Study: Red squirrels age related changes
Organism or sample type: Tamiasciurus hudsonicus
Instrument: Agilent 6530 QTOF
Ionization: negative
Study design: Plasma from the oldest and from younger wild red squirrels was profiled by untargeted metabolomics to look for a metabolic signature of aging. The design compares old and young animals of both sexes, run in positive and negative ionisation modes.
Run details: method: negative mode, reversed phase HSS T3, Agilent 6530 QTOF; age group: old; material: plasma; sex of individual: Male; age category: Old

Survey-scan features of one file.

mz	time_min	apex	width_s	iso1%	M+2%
669.461	23.25	4.6e3	5	-	-
431.196	23.27	1.1e4	3	24	-
423.165	23.27	5.3e3	5	32	29
433.211	23.27	4.6e3	3	-	-
603.392	23.28	2.0e3	2	-	-
583.267	23.29	1.7e3	4	-	-
536.373	23.30	5.2e3	3	33	-
720.499	23.30	2.6e3	3	-	-
457.216	23.31	9.1e3	3	-	-
377.268	23.31	8.0e3	3	24	12
614.396	23.31	5.1e3	4	40	44
746.516	23.31	4.2e3	3	52	29
438.209	23.31	4.2e3	4	-	-
692.419	23.31	4.1e3	3	-	-
449.180	23.31	3.7e3	4	32	33
459.212	23.31	3.7e3	4	-	-
359.296	23.31	3.1e3	3	-	-
428.182	23.31	3.1e3	3	-	-
496.214	23.31	3.0e3	4	-	-
721.501	23.31	2.9e3	3	40	44
445.255	23.31	2.7e3	3	-	-
472.206	23.31	2.7e3	3	33	42
355.285	23.31	2.7e3	3	-	-
367.238	23.31	2.1e3	3	-	-
760.399	23.31	1.8e3	4	-	-
311.292	23.32	6.2e3	3	16	-
447.183	23.32	5.2e3	3	-	-
345.255	23.32	3.2e3	4	29	-
627.222	23.32	1.7e3	3	-	-
173.925	23.35	3.3e3	6	-	-
650.439	23.36	2.4e3	3	48	-
691.502	23.36	2.0e3	6	-	-
297.279	23.39	8.3e3	3	21	-
163.898	23.39	4.6e3	19	-	-
470.232	23.39	2.3e3	3	30	-
591.393	23.39	2.2e3	4	41	-
846.584	23.39	2.2e3	5	53	-
174.956	23.39	4.9e3	71	-	-
248.961	23.39	3.5e3	65	-	-
255.233	23.39	3.4e3	3	19	-
197.022	23.39	2.2e3	4	-	-
573.449	23.39	1.9e3	2	43	-
449.313	23.39	1.7e3	4	31	-
242.943	23.39	1.7e3	44	-	-
717.519	23.42	2.1e3	4	35	-
842.554	23.43	1.8e3	5	44	-
102.948	23.44	2.6e3	31	-	-
477.305	23.44	2.3e3	23	30	-
148.932	23.45	1.8e3	18	-	-
433.236	23.46	4.1e3	21	-	-
561.379	23.47	3.5e3	3	30	-
583.373	23.47	2.6e3	3	41	48
593.408	23.47	2.2e3	3	-	-
362.947	23.47	1.8e3	16	-	-
705.519	23.48	1.7e3	5	57	17
638.439	23.51	3.6e3	5	41	12
853.533	23.53	2.0e3	3	54	-
785.544	23.54	1.0e4	3	48	17
637.431	23.54	3.3e3	3	-	-
775.515	23.54	2.5e3	3	46	41
134.865	23.54	2.1e3	3	-	-
627.402	23.54	3.8e3	3	40	-
393.171	23.54	2.6e3	29	28	-
652.456	23.57	1.9e3	3	48	-
102.946	23.58	2.5e3	11	-	-
846.578	23.60	1.8e3	5	-	-
675.413	23.60	1.7e3	4	47	-
768.540	23.61	1.9e3	4	-	-
778.569	23.61	1.9e3	3	-	-
555.442	23.63	3.0e3	11	45	-
411.221	23.66	3.2e3	3	-	-
470.265	23.66	2.1e3	4	31	-
357.300	23.66	2.1e3	3	-	-
369.253	23.66	1.9e3	3	30	28
459.227	23.67	8.0e3	4	33	41
750.546	23.67	6.4e3	3	58	-
379.281	23.67	6.1e3	3	25	-
449.197	23.67	5.1e3	4	26	81
440.223	23.67	4.7e3	4	-	-
498.229	23.67	3.4e3	3	-	-
474.220	23.67	3.2e3	3	36	37
430.194	23.67	2.7e3	4	46	42
629.243	23.67	2.7e3	3	51	-
347.272	23.67	2.4e3	3	28	39
749.544	23.67	2.1e3	4	-	-
615.237	23.67	1.9e3	4	55	-
439.168	23.67	1.7e3	3	-	-
787.522	23.68	3.2e3	4	-	-
769.548	23.68	2.8e3	5	61	-
629.237	23.68	2.4e3	5	57	-
709.505	23.69	4.3e3	5	43	50
102.944	23.69	2.1e3	8	-	-
615.485	23.69	1.9e3	6	36	-
857.519	23.70	3.5e3	25	-	-
564.401	23.70	2.2e3	4	-	-
642.428	23.71	3.4e3	4	44	45
787.554	23.72	3.7e3	6	-	-
160.842	23.72	1.7e3	17	-	-
752.544	23.73	2.6e3	3	43	47
788.541	23.73	2.0e3	3	-	-
337.311	23.74	8.6e3	4	24	-
162.839	23.74	1.9e3	18	-	-
510.266	23.74	3.9e3	3	40	-
772.525	23.75	4.3e3	4	47	19
557.458	23.75	3.6e3	8	43	-
773.524	23.75	2.3e3	4	36	-
735.521	23.76	8.4e3	4	41	42
813.532	23.76	7.4e3	4	-	-
881.522	23.76	3.3e3	4	57	29
803.514	23.76	2.5e3	4	45	-
163.900	23.78	4.6e3	7	-	-
146.924	23.78	4.0e3	31	-	-
207.923	23.78	3.1e3	27	22	-
159.946	23.78	1.7e3	35	-	-
890.518	23.79	4.8e3	4	56	-
812.502	23.79	4.7e3	5	-	-
192.928	23.79	4.0e3	30	-	-
818.554	23.79	6.0e3	4	56	18
203.972	23.79	3.3e3	13	-	-
132.869	23.79	2.7e3	33	-	-
958.505	23.79	1.9e3	5	67	-
765.576	23.80	8.5e3	4	50	12
136.893	23.80	4.8e3	39	-	-
833.545	23.80	2.6e3	3	58	-
755.546	23.80	1.7e3	4	-	-
621.437	23.81	4.9e3	4	-	-
611.409	23.81	4.4e3	4	48	43
352.917	23.81	2.1e3	18	-	-
760.558	23.81	2.1e3	5	67	-
744.522	23.81	2.0e3	4	-	-
338.907	23.81	1.7e3	11	-	-
138.894	23.82	2.7e3	29	-	-
771.562	23.82	2.2e3	7	60	-
750.529	23.82	2.1e3	3	51	56
182.899	23.82	1.9e3	30	-	-
869.525	23.86	3.2e3	4	50	-
651.409	23.86	1.9e3	4	-	-
723.522	23.87	7.8e3	4	49	41
801.538	23.87	7.7e3	4	47	14
763.559	23.87	3.7e3	4	55	-
791.510	23.87	2.2e3	5	-	-
798.530	23.88	7.3e3	9	53	16
872.544	23.88	3.1e3	4	58	-
363.325	23.89	1.8e3	5	36	-
134.892	23.89	3.6e3	13	-	-
446.376	23.90	3.7e3	4	43	-
621.301	23.90	2.6e3	4	44	48
866.517	23.90	2.1e3	7	52	29
102.951	23.90	2.1e3	3	-	-
585.328	23.90	2.0e3	4	43	-
164.924	23.90	1.8e3	21	-	-
163.898	23.91	6.3e3	15	-	-
677.426	23.91	2.9e3	4	54	-
165.896	23.91	2.2e3	12	-	-
119.908	23.92	4.7e3	14	14	41
205.840	23.92	1.7e3	11	-	-
916.532	23.94	6.2e3	3	56	20
362.946	23.94	5.5e3	23	33	13
838.517	23.94	4.9e3	3	48	41
348.949	23.94	3.3e3	14	-	-
984.517	23.94	2.4e3	4	72	-
376.927	23.94	1.9e3	21	40	-
906.504	23.94	1.8e3	3	45	40
842.519	23.94	2.9e3	3	59	-
764.508	23.95	2.7e3	2	47	42
735.537	23.95	1.7e3	3	-	-
744.563	23.96	1.1e4	4	45	14
786.530	23.96	8.7e3	4	50	19
760.499	23.96	1.8e3	4	47	-
954.502	23.97	2.4e3	6	-	-
173.925	23.98	7.7e3	23	-	-
910.492	23.98	2.0e3	8	62	33
736.495	23.99	1.0e4	3	44	14
770.535	24.00	1.7e3	4	-	-
129.936	24.00	7.0e3	14	-	-
882.504	24.00	4.6e3	7	59	53
960.520	24.01	6.9e3	7	53	21
179.056	24.01	1.9e3	17	-	-
581.515	24.01	1.8e3	4	46	-
950.490	24.02	2.3e3	8	-	-
207.924	24.03	2.5e3	4	-	-
746.538	24.03	2.2e3	3	-	-
173.958	24.04	6.5e3	24	-	-
231.931	24.04	4.5e3	11	-	-
348.950	24.04	2.9e3	6	-	-
428.186	24.04	1.8e3	5	-	-
898.560	24.05	3.5e3	3	63	22
802.553	24.06	2.3e3	5	30	-
951.522	24.06	2.2e3	3	-	-
873.513	24.06	2.0e3	6	-	-
883.540	24.07	6.3e3	6	50	26
805.527	24.07	4.4e3	6	49	-
836.542	24.07	2.8e3	5	48	-
459.348	24.08	1.2e4	4	34	7
740.536	24.08	5.5e3	6	-	-
877.529	24.08	2.9e3	6	-	-
580.495	24.08	2.3e3	4	57	-
687.543	24.09	2.1e3	6	66	18
833.517	24.10	7.1e3	7	50	18
501.452	24.10	3.1e3	4	38	-
